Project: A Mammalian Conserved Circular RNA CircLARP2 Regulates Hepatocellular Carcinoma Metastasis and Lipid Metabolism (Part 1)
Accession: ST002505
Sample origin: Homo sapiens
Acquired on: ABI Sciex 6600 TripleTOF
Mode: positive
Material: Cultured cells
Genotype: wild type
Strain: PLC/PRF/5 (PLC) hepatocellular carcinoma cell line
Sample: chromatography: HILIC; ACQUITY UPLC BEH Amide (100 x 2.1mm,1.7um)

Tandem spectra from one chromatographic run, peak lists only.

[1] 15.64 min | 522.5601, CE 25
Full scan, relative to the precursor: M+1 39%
(81.0703 1)
(83.0859 1)
(85.1013 1)
(95.0860 1)
(97.1016 1)
(109.1013 1)
(184.0731 1)
(298.3120 1)
(504.5080 2)
(522.5610 100)

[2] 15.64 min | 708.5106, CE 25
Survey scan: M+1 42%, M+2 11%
(184.0737 14)
(264.2689 13)
(411.3435 5)
(439.2046 7)
(495.2654 72)
(551.3273 97)
(607.3902 100)
(649.4725 15)
(663.4525 71)

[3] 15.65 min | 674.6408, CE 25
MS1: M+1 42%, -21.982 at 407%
(214.0725 1)
(674.6401 100)

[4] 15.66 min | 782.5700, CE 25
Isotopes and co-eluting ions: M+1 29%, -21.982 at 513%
(86.0968 32)
(146.9815 100)
(184.0730 57)
(467.2480 5)
(577.5179 35)
(599.4992 87)
(723.4915 60)
(782.5613 77)

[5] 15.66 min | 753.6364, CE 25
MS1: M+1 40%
(88.1124 1)
(102.1279 1)
(146.9811 1)
(339.2894 1)
(361.2738 1)
(415.3514 1)
(449.4040 1)
(571.4688 1)
(695.4605 1)
(753.6351 100)

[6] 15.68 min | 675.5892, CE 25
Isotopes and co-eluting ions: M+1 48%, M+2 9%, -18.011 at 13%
(184.0717 1)
(307.2209 1)
(675.5829 100)

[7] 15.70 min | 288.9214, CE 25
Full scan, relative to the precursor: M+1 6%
(90.9770 100)
(220.9341 58)

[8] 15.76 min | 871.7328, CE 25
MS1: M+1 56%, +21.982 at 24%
(184.0730 45)
(185.0764 2)
(295.2235 5)
(577.5210 2)
(589.4802 9)
(599.4966 3)
(615.4943 6)
(871.7337 100)

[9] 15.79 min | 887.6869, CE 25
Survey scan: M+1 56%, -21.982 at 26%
(184.0732 2)
(219.0626 1)
(872.6586 1)
(887.6860 100)

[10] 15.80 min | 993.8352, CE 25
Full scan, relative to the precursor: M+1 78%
(86.0968 4)
(184.0730 100)

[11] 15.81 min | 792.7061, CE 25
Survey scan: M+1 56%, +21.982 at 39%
(86.0968 5)
(95.0857 5)
(146.9818 4)
(184.0729 100)
(264.2680 15)
(493.4246 5)
(651.5309 11)
(733.5076 4)

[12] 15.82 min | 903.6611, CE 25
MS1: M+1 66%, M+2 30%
(86.0967 3)
(184.0729 47)
(185.0761 12)
(186.0766 8)
(190.2187 2)
(227.8977 2)
(368.4178 2)
(604.5353 5)
(888.6265 33)
(903.6572 100)

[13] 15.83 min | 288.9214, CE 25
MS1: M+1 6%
(90.9769 100)
(220.9341 58)

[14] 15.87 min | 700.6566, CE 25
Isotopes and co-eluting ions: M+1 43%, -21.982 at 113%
(700.6558 100)

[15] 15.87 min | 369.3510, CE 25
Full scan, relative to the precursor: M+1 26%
(95.0857 11)
(109.1012 10)
(135.1166 11)
(147.1166 18)
(149.1324 7)
(161.1322 16)
(175.1475 7)
(215.1790 6)
(243.2099 7)
(369.3495 100)

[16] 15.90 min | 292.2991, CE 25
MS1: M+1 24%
(82.0655 1)
(292.2990 100)

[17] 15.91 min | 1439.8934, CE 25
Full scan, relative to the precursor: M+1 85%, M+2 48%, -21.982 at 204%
(278.9403 7)
(571.1789 20)
(593.1612 13)
(599.2111 10)
(621.1914 7)
(847.3850 74)
(875.4165 73)
(1163.6815 10)
(1185.6654 12)
(1439.8911 100)

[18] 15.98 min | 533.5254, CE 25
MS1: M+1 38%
(533.5253 100)

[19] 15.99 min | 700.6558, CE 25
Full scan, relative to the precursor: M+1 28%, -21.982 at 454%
(184.0726 3)
(264.2696 1)
(282.2793 2)
(311.2548 1)
(700.6561 100)

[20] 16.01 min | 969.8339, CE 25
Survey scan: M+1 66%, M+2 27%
(184.0729 100)

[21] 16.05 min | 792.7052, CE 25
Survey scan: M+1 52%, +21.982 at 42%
(184.0730 100)
(264.2680 17)
(521.4451 4)
(651.5308 7)

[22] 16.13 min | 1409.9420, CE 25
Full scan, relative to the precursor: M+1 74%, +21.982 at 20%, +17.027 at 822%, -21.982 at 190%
(256.9580 11)
(274.9686 100)
(547.4712 20)
(561.4867 41)
(575.5024 41)
(589.5179 20)
(821.4316 11)
(835.4482 23)
(849.4633 23)
(863.4796 11)

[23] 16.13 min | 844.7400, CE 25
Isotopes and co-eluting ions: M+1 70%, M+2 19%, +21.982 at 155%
(86.0967 4)
(184.0730 100)
(185.0764 4)

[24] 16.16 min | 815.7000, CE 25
(184.0729 100)

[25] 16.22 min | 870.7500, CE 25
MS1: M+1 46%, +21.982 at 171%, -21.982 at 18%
(81.0703 5)
(95.0863 7)
(184.0729 100)
(467.3737 6)
(523.4706 11)
(551.5034 5)

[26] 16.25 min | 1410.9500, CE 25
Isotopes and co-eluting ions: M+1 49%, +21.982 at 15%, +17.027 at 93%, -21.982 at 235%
(256.9581 11)
(274.9685 100)
(561.4865 20)
(562.4898 18)
(575.5026 19)
(576.5060 19)
(835.4487 10)
(836.4511 11)
(849.4636 10)
(850.4675 11)

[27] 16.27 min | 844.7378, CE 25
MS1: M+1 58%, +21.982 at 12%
(86.0969 5)
(184.0730 100)
(185.0763 5)
(547.4692 4)
(573.4798 5)
(659.5954 4)

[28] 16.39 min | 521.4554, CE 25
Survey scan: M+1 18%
(81.0703 13)
(83.0859 11)
(95.0858 22)
(97.1014 10)
(109.1013 15)
(121.1012 8)
(123.1167 8)
(197.0804 22)
(211.2052 9)
(521.4527 100)

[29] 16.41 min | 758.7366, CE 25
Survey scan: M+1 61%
(184.0729 64)
(264.2680 100)
(280.2628 7)
(502.4974 26)
(758.7355 9)

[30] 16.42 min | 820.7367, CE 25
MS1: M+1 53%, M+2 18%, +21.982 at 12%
(184.0726 77)
(209.9466 13)
(214.2258 29)
(237.2213 15)
(520.4440 17)
(521.4516 23)
(547.4734 35)
(548.4747 72)
(549.4794 100)
(577.5062 16)

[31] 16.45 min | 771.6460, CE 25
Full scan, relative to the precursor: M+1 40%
(184.0730 18)
(489.3914 2)
(495.4418 3)
(515.4065 3)
(517.4212 3)
(521.4561 3)
(543.4385 5)
(549.4868 2)
(571.4677 3)
(771.6454 100)

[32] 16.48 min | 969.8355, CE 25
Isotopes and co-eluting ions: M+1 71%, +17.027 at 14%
(86.0967 4)
(184.0728 100)

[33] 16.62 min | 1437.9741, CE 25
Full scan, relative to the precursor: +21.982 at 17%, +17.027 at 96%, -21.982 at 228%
(256.9580 11)
(274.9684 100)
(561.4865 10)
(575.5021 41)
(589.5175 39)
(603.5331 10)
(835.4490 6)
(849.4629 24)
(863.4783 23)
(1437.9739 10)

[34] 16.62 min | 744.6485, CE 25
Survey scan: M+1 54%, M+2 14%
(184.0730 100)
(603.5344 7)
(744.6556 5)

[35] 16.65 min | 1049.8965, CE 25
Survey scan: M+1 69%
(86.0968 4)
(184.0729 100)

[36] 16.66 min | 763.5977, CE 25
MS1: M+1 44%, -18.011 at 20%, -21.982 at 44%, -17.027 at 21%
(184.0730 16)
(185.0764 5)
(186.0772 3)
(395.2547 67)
(763.5977 100)

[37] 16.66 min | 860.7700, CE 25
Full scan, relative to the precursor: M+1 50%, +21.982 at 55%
(81.0704 6)
(95.0859 4)
(184.0730 100)
(250.2534 7)
(301.8030 6)

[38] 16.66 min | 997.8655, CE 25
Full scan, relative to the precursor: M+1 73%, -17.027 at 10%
(86.0968 4)
(184.0729 100)

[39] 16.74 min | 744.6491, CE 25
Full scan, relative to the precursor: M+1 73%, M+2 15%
(184.0729 100)
(603.5332 5)

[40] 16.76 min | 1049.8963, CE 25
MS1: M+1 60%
(86.0968 4)
(184.0729 100)

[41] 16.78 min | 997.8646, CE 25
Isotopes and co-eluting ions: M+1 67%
(86.0968 4)
(184.0728 100)

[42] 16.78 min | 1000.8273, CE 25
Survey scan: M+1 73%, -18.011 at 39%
(184.0730 100)
(185.0765 25)
(186.0773 12)

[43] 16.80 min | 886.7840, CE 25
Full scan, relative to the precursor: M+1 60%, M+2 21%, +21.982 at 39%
(81.0701 4)
(95.0855 5)
(184.0730 100)
(587.4972 5)
(588.5052 5)
(589.5101 6)
(600.5020 5)
(601.5059 6)

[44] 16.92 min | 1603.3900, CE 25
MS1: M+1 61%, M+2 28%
(543.4370 8)
(571.4683 7)
(572.4734 5)
(597.4846 4)
(799.6773 66)
(800.6799 60)
(825.6924 95)
(826.6955 100)
(851.7092 9)
(852.7120 12)

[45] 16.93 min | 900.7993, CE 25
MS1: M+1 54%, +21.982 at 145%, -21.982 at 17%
(95.0857 20)
(118.9626 16)
(179.9608 17)
(184.0727 100)
(313.2751 17)
(488.4200 17)
(504.5837 19)
(577.5101 20)
(601.5231 21)

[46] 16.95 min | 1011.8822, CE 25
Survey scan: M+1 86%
(184.0729 100)

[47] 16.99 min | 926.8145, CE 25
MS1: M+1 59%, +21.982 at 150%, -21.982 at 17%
(81.0699 37)
(95.0857 44)
(184.0730 100)
(243.8819 28)
(301.8542 56)
(579.5259 43)

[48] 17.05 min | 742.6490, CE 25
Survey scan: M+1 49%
(95.0862 4)
(184.0730 100)
(185.0776 5)
(197.0804 7)
(369.3522 8)
(601.5171 10)

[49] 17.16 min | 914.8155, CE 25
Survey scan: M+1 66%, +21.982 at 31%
(81.0699 56)
(93.0702 46)
(149.1310 57)
(184.0725 100)
(394.8040 49)
(450.3648 46)
(589.5124 55)
(614.5190 65)
(615.5208 73)
(617.5383 48)

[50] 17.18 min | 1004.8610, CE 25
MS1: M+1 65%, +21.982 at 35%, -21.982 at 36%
(81.0702 100)
(83.0861 64)
(95.0856 83)
(102.1280 55)
(109.1015 89)
(121.1008 54)
(135.1167 75)
(184.0733 52)
(264.2682 65)
(847.7882 50)

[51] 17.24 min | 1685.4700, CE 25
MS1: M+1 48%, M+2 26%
(549.4872 5)
(571.4687 9)
(575.5023 5)
(597.4843 8)
(827.7082 17)
(828.7116 16)
(853.7236 100)
(854.7270 97)
(879.7396 33)
(880.7429 36)

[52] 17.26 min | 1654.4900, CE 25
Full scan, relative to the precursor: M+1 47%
(523.4713 26)
(524.4745 11)
(549.4869 100)
(550.4902 48)
(551.5023 11)
(575.5021 39)
(576.5057 22)
(577.5179 49)
(578.5213 28)
(603.5332 17)

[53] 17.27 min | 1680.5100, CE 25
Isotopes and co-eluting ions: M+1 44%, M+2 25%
(265.2522 8)
(523.4705 9)
(549.4869 100)
(550.4902 49)
(575.5024 85)
(576.5057 46)
(577.5179 51)
(578.5216 29)
(603.5338 35)
(604.5370 21)

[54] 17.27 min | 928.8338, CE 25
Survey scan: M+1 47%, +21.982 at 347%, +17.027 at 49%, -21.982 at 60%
(83.0856 67)
(95.0857 77)
(109.1011 56)
(184.0731 85)
(264.2674 85)
(603.5257 48)
(604.5356 77)
(605.5342 61)
(628.5334 84)
(629.5361 100)

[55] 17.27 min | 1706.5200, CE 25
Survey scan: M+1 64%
(95.0858 7)
(265.2519 9)
(549.4869 45)
(550.4902 22)
(575.5023 100)
(576.5057 55)
(577.5176 26)
(578.5214 13)
(603.5336 47)
(604.5367 26)

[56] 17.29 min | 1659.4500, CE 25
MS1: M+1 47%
(549.4866 6)
(571.4689 12)
(572.4712 6)
(599.5008 5)
(827.7083 65)
(828.7115 62)
(853.7236 94)
(854.7271 100)
(879.7386 10)
(880.7430 11)

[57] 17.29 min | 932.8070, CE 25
(102.1279 100)

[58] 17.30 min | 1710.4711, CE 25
(575.5033 5)
(597.4842 9)
(625.5158 4)
(853.7233 67)
(879.7390 100)
(905.7560 11)

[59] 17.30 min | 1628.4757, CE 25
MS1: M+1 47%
(523.4714 60)
(524.4761 29)
(549.4869 100)
(550.4901 55)
(551.5021 35)
(552.5046 17)
(575.5029 19)
(576.5058 9)
(577.5175 49)
(578.5214 29)

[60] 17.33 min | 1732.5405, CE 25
(265.2527 12)
(549.4862 19)
(575.5024 100)
(576.5052 48)
(577.5174 44)
(578.5226 19)
(601.5179 75)
(602.5209 39)
(603.5339 57)
(604.5379 29)

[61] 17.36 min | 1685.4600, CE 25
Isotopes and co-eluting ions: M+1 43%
(571.4691 8)
(575.5011 5)
(597.4838 11)
(599.5016 6)
(827.7090 21)
(828.7107 20)
(853.7236 100)
(854.7270 100)
(879.7394 54)
(880.7433 56)

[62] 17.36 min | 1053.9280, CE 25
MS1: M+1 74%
(184.0729 100)

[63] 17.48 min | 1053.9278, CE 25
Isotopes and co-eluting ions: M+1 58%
(86.0968 4)
(184.0729 100)

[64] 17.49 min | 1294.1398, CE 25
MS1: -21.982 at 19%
(303.2288 20)
(645.5563 12)
(671.5721 100)

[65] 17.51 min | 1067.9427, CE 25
(86.0968 4)
(184.0729 100)

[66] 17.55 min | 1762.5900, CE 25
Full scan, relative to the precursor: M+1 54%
(95.0858 5)
(265.2522 9)
(577.5179 43)
(578.5217 21)
(603.5334 100)
(604.5370 55)

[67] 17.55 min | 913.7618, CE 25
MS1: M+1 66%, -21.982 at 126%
(81.0703 1)
(85.1015 1)
(95.0858 1)
(262.2527 1)
(351.2292 1)
(563.5417 1)
(585.5216 1)
(615.5353 1)
(631.4996 2)
(913.7596 100)

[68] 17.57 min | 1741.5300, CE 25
(577.5181 8)
(599.5000 12)
(603.5338 6)
(625.5153 10)
(855.7387 13)
(856.7427 13)
(881.7551 100)
(882.7578 99)
(907.7706 27)
(908.7739 29)

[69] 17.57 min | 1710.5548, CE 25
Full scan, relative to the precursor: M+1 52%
(95.0858 6)
(109.1013 4)
(239.2365 4)
(265.2521 6)
(551.5023 24)
(552.5059 11)
(577.5176 100)
(578.5214 52)
(603.5335 35)
(604.5370 19)

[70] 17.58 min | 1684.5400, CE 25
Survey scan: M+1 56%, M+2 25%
(83.0859 5)
(95.0858 7)
(239.2365 6)
(265.2524 5)
(551.5023 57)
(552.5056 29)
(577.5176 100)
(578.5212 51)
(603.5333 13)
(604.5371 9)

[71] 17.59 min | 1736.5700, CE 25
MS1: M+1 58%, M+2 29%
(95.0845 6)
(109.1013 4)
(265.2521 9)
(551.5024 7)
(577.5178 100)
(578.5215 51)
(603.5335 77)
(604.5369 43)

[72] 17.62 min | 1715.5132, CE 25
(577.5179 9)
(599.4999 13)
(600.5027 7)
(625.5151 6)
(855.7388 63)
(856.7424 62)
(881.7549 96)
(882.7575 100)
(907.7699 9)
(908.7734 10)

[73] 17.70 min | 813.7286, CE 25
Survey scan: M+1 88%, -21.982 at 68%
(85.1015 1)
(184.0730 4)
(535.5093 1)
(537.5228 1)
(557.4892 1)
(813.7279 100)

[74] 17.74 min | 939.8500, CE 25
(81.0703 50)
(83.0861 46)
(95.0858 49)
(109.1013 39)
(307.2991 78)
(351.2289 100)
(611.5349 45)
(657.5161 80)
(871.7616 39)
(881.7569 39)

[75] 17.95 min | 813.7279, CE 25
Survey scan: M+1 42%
(184.0730 53)
(539.5300 3)
(540.5338 3)
(813.7287 100)

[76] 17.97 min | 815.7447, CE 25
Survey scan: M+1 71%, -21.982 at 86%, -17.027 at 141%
(85.1016 1)
(184.0729 4)
(537.5235 2)
(559.5057 1)
(815.7438 100)

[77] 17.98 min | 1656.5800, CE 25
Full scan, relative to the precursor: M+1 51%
(85.1015 21)
(97.1014 8)
(537.5231 48)
(538.5269 26)
(563.5388 100)
(564.5426 53)
(577.5176 20)
(578.5221 10)
(589.5547 12)
(590.5583 7)

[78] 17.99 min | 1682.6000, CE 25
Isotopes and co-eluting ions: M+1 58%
(83.0860 12)
(85.1016 17)
(97.1015 12)
(537.5230 23)
(563.5390 100)
(564.5424 52)
(577.5181 19)
(578.5217 11)
(589.5547 43)
(590.5577 24)

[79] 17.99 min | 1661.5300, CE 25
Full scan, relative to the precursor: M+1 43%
(815.7451 9)
(816.7477 9)
(841.7599 98)
(842.7633 100)
(867.7755 23)
(868.7791 25)

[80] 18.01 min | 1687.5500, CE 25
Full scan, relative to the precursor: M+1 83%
(841.7603 67)
(842.7634 65)
(867.7754 96)
(868.7787 100)
(893.7951 6)
(894.7969 7)

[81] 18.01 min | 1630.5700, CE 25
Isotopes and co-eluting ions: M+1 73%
(85.1016 27)
(99.1169 5)
(537.5232 100)
(538.5269 50)
(551.5044 13)
(552.5046 6)
(563.5387 66)
(564.5424 35)
(577.5165 14)
(578.5204 7)

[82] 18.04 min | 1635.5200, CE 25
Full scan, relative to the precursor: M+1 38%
(815.7449 56)
(816.7478 54)
(841.7602 93)
(842.7637 100)

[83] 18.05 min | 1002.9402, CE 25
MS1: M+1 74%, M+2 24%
(88.1124 100)
(102.1281 4)

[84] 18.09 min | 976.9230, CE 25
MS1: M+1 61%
(88.1124 100)

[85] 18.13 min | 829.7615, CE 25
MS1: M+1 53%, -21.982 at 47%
(85.1016 1)
(184.0730 1)
(551.5410 2)
(573.5240 1)
(829.7595 100)

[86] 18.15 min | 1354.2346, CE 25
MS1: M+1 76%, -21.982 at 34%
(333.2758 20)
(675.6035 8)
(701.6194 100)

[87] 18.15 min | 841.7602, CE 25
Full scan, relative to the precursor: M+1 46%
(184.0729 1)
(307.2995 1)
(563.5424 1)
(585.5198 1)
(841.7598 100)

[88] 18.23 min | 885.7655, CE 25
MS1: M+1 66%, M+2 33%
(85.1013 75)
(95.0859 69)
(107.0992 58)
(144.1370 49)
(184.0735 49)
(601.5250 64)
(603.5313 80)
(629.5463 61)
(844.7829 100)

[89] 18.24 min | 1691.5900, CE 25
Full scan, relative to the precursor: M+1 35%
(843.7756 58)
(844.7789 53)
(869.7916 95)
(870.7944 100)

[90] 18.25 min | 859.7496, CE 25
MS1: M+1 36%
(81.0702 40)
(95.0857 60)
(109.1010 37)
(184.0731 100)
(301.8740 34)
(319.8009 40)
(490.3757 62)
(577.5184 100)
(603.5378 68)
(683.2339 34)

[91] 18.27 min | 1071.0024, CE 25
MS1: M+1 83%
(102.1279 100)

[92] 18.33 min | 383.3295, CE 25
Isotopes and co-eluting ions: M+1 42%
(81.0703 5)
(95.0859 5)
(97.1016 2)
(109.1012 4)
(163.1476 2)
(189.1633 2)
(247.2406 2)
(301.2888 5)
(313.2881 3)
(383.3268 100)

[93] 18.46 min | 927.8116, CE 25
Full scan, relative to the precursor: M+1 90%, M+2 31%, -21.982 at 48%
(85.1016 1)
(95.0858 1)
(305.2444 3)
(645.5563 15)
(671.5728 7)
(927.8134 100)

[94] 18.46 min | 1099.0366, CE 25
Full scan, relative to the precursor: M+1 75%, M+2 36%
(102.1279 100)

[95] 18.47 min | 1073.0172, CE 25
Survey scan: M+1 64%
(102.1279 100)

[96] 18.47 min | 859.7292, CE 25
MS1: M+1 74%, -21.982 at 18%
(491.3851 29)
(859.7278 100)

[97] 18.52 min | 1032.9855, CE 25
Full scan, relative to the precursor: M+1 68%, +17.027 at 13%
(88.1124 100)

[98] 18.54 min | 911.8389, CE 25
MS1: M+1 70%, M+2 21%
(85.1017 1)
(543.4168 1)
(911.8372 100)

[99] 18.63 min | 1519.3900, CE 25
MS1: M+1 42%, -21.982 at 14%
(389.3375 9)
(415.3538 24)
(416.3575 9)
(757.6821 36)
(758.6845 32)
(783.6968 95)
(784.7009 100)

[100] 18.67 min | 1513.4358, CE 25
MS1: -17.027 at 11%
(135.1165 6)
(147.1167 7)
(161.1323 9)
(175.1480 5)
(243.2105 4)
(369.3510 100)
